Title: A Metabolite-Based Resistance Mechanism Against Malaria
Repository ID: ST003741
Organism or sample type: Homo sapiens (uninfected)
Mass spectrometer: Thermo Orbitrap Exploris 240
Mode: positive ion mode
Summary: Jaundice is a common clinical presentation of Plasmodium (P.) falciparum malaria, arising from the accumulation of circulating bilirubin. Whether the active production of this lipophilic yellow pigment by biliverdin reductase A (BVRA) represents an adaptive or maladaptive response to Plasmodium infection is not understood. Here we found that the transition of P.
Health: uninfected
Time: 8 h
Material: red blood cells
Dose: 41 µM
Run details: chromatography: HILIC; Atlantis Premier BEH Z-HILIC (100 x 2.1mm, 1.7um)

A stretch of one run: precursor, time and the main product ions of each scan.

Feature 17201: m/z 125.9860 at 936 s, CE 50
77.5643: 44, 92.1640: 41, 103.3491: 43, 108.0446: 100

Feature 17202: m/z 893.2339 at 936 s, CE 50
412.2195: 57, 538.2394: 50, 553.3096: 60, 592.3179: 49, 654.3533: 100, 655.3535: 45, 767.4468: 84, 768.4359: 46,
772.0320: 44, 879.1155: 48, 885.4534: 55

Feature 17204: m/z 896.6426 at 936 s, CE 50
441.1976: 97, 451.2032: 94, 574.5560: 100, 683.8948: 93

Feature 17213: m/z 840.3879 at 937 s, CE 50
507.8564: 94, 553.3055: 95, 654.3633: 100

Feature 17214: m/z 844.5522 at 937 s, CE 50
430.1206: 79, 820.4712: 100

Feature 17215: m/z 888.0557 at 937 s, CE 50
110.0710: 100, 120.0814: 31, 129.1026: 33, 131.9304: 18, 143.0726: 16, 469.2939: 20, 521.5645: 22

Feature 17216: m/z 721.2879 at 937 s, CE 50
606.5755: 100, 693.3967: 92

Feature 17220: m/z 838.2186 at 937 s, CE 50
93.0447: 36, 110.0716: 100, 116.9638: 34, 120.0805: 58, 369.2570: 39, 734.5851: 46, 739.1317: 40

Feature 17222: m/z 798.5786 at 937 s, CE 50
620.8391: 100, 624.6207: 87

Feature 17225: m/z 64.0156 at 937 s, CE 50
40.9120: 86, 42.5926: 82, 43.1241: 93, 43.8712: 85, 49.9720: 99, 54.8639: 100

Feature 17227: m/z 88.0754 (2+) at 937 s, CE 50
43.0179: 12, 57.6725: 10, 64.6036: 9, 70.0649: 49, 71.0496: 12, 81.4677: 9, 85.1175: 10, 88.0756: 100,
135.4702: 8

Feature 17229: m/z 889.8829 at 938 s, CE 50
441.1844: 33, 524.2568: 42, 648.9376: 35, 654.3604: 51, 656.3758: 36, 762.9193: 34, 767.4454: 100, 866.5177: 60

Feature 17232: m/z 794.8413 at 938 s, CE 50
104.0053: 63, 110.0711: 100, 312.1330: 64, 371.4531: 58, 386.3217: 59, 682.3375: 57, 707.6484: 61

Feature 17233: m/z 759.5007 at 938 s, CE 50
456.3007: 69, 545.5212: 83, 654.3582: 100

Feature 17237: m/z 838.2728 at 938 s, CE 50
110.0714: 100, 120.0805: 48, 129.1020: 34, 204.8994: 33, 706.6708: 32

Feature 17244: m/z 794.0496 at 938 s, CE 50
84.9223: 63, 110.0720: 100, 213.8673: 74, 224.9380: 68, 385.1043: 68, 468.0146: 68, 550.8795: 80, 714.3779: 71,
749.3795: 79

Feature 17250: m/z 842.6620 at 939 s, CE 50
655.3603: 85, 767.4385: 100

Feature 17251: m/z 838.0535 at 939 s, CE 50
110.0714: 100, 120.0810: 45, 350.2062: 29, 467.7816: 28, 515.5123: 35

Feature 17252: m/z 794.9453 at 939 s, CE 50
795.2497: 70, 1882.5341: 75, 3125.5845: 78, 5988.9038: 100

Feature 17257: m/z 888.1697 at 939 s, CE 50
447.0491: 95, 447.8838: 100, 448.5608: 95, 478.6544: 74, 482.6015: 78, 496.5713: 98, 507.1535: 99, 522.1920: 91,
590.6046: 98, 609.7836: 93, 689.9091: 90, 712.9832: 91, 778.4409: 87, 796.1634: 89, 859.0995: 87

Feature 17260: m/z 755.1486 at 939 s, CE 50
98.8588: 77, 429.0909: 77, 438.4494: 80, 565.7506: 78, 605.9439: 100

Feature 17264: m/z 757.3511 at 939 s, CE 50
466.2771: 24, 467.1841: 26, 476.2593: 27, 484.2853: 24, 568.2594: 22, 654.3596: 100, 693.4014: 25, 737.3905: 28,
755.1564: 32

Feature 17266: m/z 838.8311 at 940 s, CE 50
446.4537: 86, 505.2552: 78, 509.6478: 86, 570.2085: 80, 586.5527: 96, 592.3992: 79, 597.9263: 80, 599.8254: 86,
653.3062: 98, 681.1320: 83, 687.6268: 70, 694.5132: 79, 750.4839: 80, 753.7283: 100, 768.3584: 83, 783.9358: 99,
805.7503: 85, 822.1502: 98

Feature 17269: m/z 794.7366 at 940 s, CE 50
84.0810: 100, 100.1024: 51, 110.0715: 84, 202.9531: 51, 437.4516: 60, 496.5779: 61, 540.0632: 65

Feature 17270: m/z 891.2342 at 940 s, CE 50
400.1618: 26, 467.1878: 29, 497.2140: 24, 524.2457: 29, 553.3120: 54, 637.3331: 35, 654.3561: 100, 655.3624: 37,
656.3681: 27, 749.4420: 35, 767.4418: 89, 768.4435: 38, 772.4232: 35, 772.9297: 26, 813.4153: 29, 820.4857: 38,
866.5067: 44, 867.5150: 28

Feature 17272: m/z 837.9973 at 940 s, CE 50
97.6373: 32, 105.9918: 31, 110.0714: 100, 194.3736: 32, 228.4362: 47

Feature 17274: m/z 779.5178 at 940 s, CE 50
416.0193: 100

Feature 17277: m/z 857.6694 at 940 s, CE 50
418.5289: 92, 522.7651: 100

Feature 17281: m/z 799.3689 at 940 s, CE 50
406.2564: 41, 524.2547: 44, 578.3250: 43, 654.3587: 97, 767.4413: 100

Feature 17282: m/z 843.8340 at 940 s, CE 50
400.1624: 43, 460.2247: 41, 499.2668: 38, 582.2694: 46, 654.3591: 100, 655.3683: 50, 767.4409: 89, 768.4412: 53,
784.4058: 52

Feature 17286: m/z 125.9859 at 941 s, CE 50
42.8432: 37, 45.8312: 39, 79.6206: 33, 84.9598: 57, 108.0445: 100

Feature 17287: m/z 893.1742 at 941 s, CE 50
467.1890: 43, 483.5682: 30, 524.2476: 39, 654.3604: 100, 759.9150: 46, 767.4504: 78

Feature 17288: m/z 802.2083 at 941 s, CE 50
477.5843: 79, 572.0127: 96, 654.3631: 100

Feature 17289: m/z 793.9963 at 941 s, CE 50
84.0807: 49, 86.0969: 46, 110.0713: 100, 120.0809: 53, 284.7428: 38, 481.0498: 36, 505.9099: 41, 767.8264: 43

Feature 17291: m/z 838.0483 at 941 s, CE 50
95.9044: 32, 110.0715: 100, 129.1028: 41, 280.8964: 31

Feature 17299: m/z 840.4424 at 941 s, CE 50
417.2099: 42, 553.3143: 88, 637.3478: 54, 654.3621: 58, 729.4127: 39, 767.4435: 100, 836.1656: 53, 837.1884: 52

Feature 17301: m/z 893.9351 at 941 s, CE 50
583.3038: 50, 654.3578: 75, 655.3635: 57, 767.4448: 100, 874.5646: 59

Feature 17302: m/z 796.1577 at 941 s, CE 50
451.1872: 100, 459.5357: 81

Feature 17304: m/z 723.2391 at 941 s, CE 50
460.2824: 100

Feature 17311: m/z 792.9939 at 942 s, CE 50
96.9935: 82, 110.0705: 81, 276.0749: 92, 328.2602: 79, 505.5773: 100

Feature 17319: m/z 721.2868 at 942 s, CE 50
654.3571: 100

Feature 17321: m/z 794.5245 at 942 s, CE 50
1386.8130: 100, 2427.6494: 94

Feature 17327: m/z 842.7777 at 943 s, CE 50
767.4283: 95, 773.4276: 100, 831.9875: 89

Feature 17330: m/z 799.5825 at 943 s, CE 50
538.2167: 62, 554.2943: 55, 654.3589: 100, 767.4468: 87, 784.7714: 71

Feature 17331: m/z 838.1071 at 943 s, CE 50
94.1103: 41, 106.5616: 44, 110.0713: 100, 175.5396: 34, 632.4266: 34

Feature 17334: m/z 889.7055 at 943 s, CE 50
407.6563: 78, 620.9639: 100, 654.3622: 96

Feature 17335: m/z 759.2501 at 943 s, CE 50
483.2132: 72, 654.3643: 100, 755.9883: 88

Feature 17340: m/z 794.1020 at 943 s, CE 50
84.0807: 59, 86.0966: 45, 93.9930: 45, 110.0713: 100, 252.9058: 45, 267.0461: 47, 325.1028: 42

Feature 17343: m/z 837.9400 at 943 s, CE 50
426.0771: 100, 667.0636: 93

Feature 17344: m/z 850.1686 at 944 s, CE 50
459.2501: 95, 654.3651: 100

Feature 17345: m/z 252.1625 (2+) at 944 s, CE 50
56.0495: 11, 59.1576: 8, 60.0808: 11, 72.5546: 9, 83.6768: 8, 83.8697: 9, 84.0445: 9, 84.0805: 100,
93.2286: 8, 100.0759: 22, 117.1025: 25, 129.1022: 13, 169.0970: 15, 207.0427: 8, 228.4222: 11, 267.4718: 8,
375.2236: 15, 448.7254: 9

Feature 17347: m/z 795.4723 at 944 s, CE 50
84.0809: 100, 110.0713: 82, 217.8837: 51, 350.3943: 47, 461.2936: 54, 642.2521: 65

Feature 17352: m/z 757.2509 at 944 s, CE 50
400.1623: 33, 467.1888: 100, 479.2749: 53, 501.2446: 36, 526.2515: 35, 543.2119: 38, 553.3129: 66, 607.3526: 39,
636.8456: 47, 637.3420: 46, 654.3605: 92, 699.4022: 45, 737.3971: 39, 749.4528: 45

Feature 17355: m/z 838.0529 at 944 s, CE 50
110.0716: 100, 129.1021: 40, 146.8874: 32, 186.3958: 37, 228.4211: 36

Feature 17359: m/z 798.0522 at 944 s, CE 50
435.0347: 66, 439.0452: 78, 447.5720: 68, 654.3677: 100, 659.9822: 75, 772.4371: 80

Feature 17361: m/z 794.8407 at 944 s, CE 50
84.0807: 39, 110.0715: 100, 119.9975: 29, 369.0400: 32, 492.8367: 35, 754.6166: 33, 788.8265: 32

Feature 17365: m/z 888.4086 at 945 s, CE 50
110.0713: 100, 120.0810: 18, 129.1021: 25, 402.7582: 14

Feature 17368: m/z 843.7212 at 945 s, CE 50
441.1984: 40, 530.3082: 40, 550.2929: 53, 553.3008: 67, 654.3549: 86, 655.3661: 55, 728.8986: 69, 767.4409: 100,
795.4000: 50, 839.4445: 51

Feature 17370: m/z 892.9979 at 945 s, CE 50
400.1657: 34, 607.3617: 41, 637.3276: 33, 643.9939: 37, 654.3596: 80, 693.3875: 48, 767.4442: 100, 768.4491: 80,
795.4327: 42

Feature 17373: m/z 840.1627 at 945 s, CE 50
1029.0585: 81, 1301.6582: 91, 1528.3054: 87, 3535.3967: 100

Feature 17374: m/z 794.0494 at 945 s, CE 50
84.0806: 93, 86.0966: 50, 94.0176: 53, 110.0710: 100, 183.0123: 42, 409.2420: 40

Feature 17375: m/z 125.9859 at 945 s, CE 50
84.9596: 49, 94.0355: 34, 108.0444: 100, 108.9933: 31

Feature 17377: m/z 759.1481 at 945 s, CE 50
759.0004: 85, 821.9299: 60, 2527.9414: 69, 3321.9197: 72, 5937.8472: 100

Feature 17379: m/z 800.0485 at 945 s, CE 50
767.4318: 100

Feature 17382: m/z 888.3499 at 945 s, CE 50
110.0711: 100, 120.0814: 20, 129.1025: 33, 136.0759: 19

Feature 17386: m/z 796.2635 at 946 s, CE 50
554.2980: 99, 767.4271: 100

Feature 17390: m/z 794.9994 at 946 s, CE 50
84.0808: 100, 110.0707: 72, 182.0005: 65, 491.2747: 73

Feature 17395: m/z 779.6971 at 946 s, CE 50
702.4212: 100

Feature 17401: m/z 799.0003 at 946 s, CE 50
520.2794: 100, 607.3311: 88, 767.4394: 99

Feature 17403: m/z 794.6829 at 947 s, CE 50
86.0959: 58, 87.3908: 36, 108.6617: 40, 110.0712: 100, 228.4217: 44, 272.5887: 42, 488.1519: 41

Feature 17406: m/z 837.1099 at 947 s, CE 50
110.0714: 100, 120.0806: 57, 129.1022: 40, 316.6637: 23

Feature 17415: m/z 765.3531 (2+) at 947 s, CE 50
176.9808: 59, 196.8839: 70, 228.4265: 100, 244.9484: 69, 348.8037: 64, 358.1405: 63

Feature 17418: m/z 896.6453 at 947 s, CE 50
767.4463: 100

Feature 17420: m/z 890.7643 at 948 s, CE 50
400.1613: 22, 467.1861: 21, 476.2612: 21, 524.2460: 21, 538.2249: 20, 553.3076: 45, 637.3313: 26, 654.3565: 94,
655.3613: 30, 656.3720: 30, 726.3879: 24, 749.4427: 25, 767.4418: 100, 768.4464: 43, 772.4288: 26, 813.4072: 20,
820.4870: 32, 866.5050: 46
